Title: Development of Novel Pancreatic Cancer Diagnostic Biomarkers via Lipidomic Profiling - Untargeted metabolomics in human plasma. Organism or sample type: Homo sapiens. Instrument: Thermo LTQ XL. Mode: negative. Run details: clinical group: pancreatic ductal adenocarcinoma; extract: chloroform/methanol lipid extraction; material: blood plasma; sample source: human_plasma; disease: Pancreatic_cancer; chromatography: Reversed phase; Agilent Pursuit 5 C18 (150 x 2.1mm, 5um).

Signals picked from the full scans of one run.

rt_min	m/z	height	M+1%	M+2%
0.04	91.004	7.1e5	-	-
0.38	89.024	5.1e4	-	-
0.45	91.004	1.9e6	-	-
0.59	91.004	5.4e5	-	-
0.68	91.004	8.4e5	-	-
0.85	201.149	4.7e4	-	-
0.88	91.004	6.7e5	-	-
0.88	89.024	6.4e4	-	-
0.99	250.144	6.2e4	-	-
1.00	145.087	5.2e4	-	-
1.01	187.133	7.3e4	-	-
1.07	162.839	7.8e5	-	-
1.07	195.810	4.5e5	-	-
1.07	164.836	2.6e5	-	-
1.08	160.842	7.6e5	-	-
1.08	197.807	5.7e5	-	-
1.08	154.898	3.2e5	-	-
1.08	199.804	2.7e5	-	-
1.08	156.895	2.2e5	-	-
1.08	144.869	2.0e5	-	-
1.08	146.866	2.0e5	-	-
1.08	138.921	2.0e5	-	-
1.12	94.925	1.5e6	-	-
1.12	150.886	1.3e6	-	-
1.12	92.928	1.3e6	-	-
1.12	152.883	1.3e6	-	-
1.12	268.800	9.8e5	-	-
1.12	210.842	7.6e5	-	-
1.12	266.803	6.3e5	-	-
1.12	270.797	5.9e5	-	-
1.12	208.845	5.7e5	-	-
1.12	154.881	4.1e5	-	-
1.13	215.032	3.1e6	-	-
1.13	217.029	1.0e6	-	-
1.13	160.915	5.7e5	-	-
1.13	218.873	4.5e5	-	-
1.13	220.870	4.2e5	-	-
1.13	278.829	3.5e5	-	-
1.14	246.950	2.2e6	-	-
1.14	162.912	4.1e5	-	-
1.15	91.004	9.5e5	-	-
1.19	102.957	2.1e6	-	-
1.19	225.061	1.2e6	-	-
1.19	104.954	6.9e5	-	-
1.19	170.944	5.2e5	-	-
1.19	228.902	4.5e5	-	-
1.20	179.055	1.3e6	-	-
1.25	238.931	5.6e5	-	-
1.26	112.985	3.3e6	-	-
1.26	180.972	6.9e5	-	-
1.26	248.959	4.5e5	-	-
1.30	171.027	4.6e5	-	-
1.30	157.011	3.5e5	-	-
1.31	89.024	3.5e5	-	-
1.32	103.040	1.7e6	-	-
1.32	146.983	3.6e5	-	-
1.32	145.019	3.4e5	-	-
1.33	269.087	3.0e5	-	-
1.36	152.883	4.8e5	-	-
1.36	150.886	4.7e5	-	-
1.36	268.800	3.1e5	-	-
1.36	210.842	2.8e5	-	-
1.36	208.845	2.3e5	-	-
1.36	266.803	1.9e5	-	-
1.36	270.797	1.8e5	-	-
1.40	367.157	3.9e5	-	-
1.40	108.902	1.6e5	-	-
1.43	164.836	2.6e5	-	-
1.46	197.807	6.2e5	-	-
1.46	195.810	4.8e5	-	-
1.46	199.804	3.2e5	-	-
1.48	160.842	8.7e5	-	-
1.48	162.839	8.4e5	-	-
1.65	242.175	5.2e5	-	-
1.65	278.152	2.1e5	-	-
1.73	103.040	3.2e5	-	-
1.73	102.975	2.4e5	-	-
1.81	410.220	3.6e6	22	32
1.81	420.249	3.5e6	25	-
1.81	374.244	4.5e5	-	-
1.81	103.040	2.6e5	-	-
2.01	154.898	1.4e5	-	-
2.03	102.966	3.1e5	-	-
2.09	236.105	1.3e5	-	-
2.11	103.021	2.0e5	-	-
2.12	293.175	2.8e6	19	-
2.12	329.151	1.2e6	18	32
2.12	91.004	7.1e5	-	-
2.12	191.107	4.9e5	-	-
2.12	351.133	3.0e5	-	-
2.12	239.128	2.0e5	-	-
2.20	103.040	1.8e5	-	-
2.20	164.908	1.7e5	-	-
2.26	219.845	1.5e5	-	-
2.26	154.898	1.1e5	-	-
2.31	212.978	8.9e4	-	-
2.33	257.818	1.9e5	-	-
2.33	164.916	1.6e5	-	-
2.38	221.842	1.0e5	-	-
2.41	255.821	1.9e5	-	-
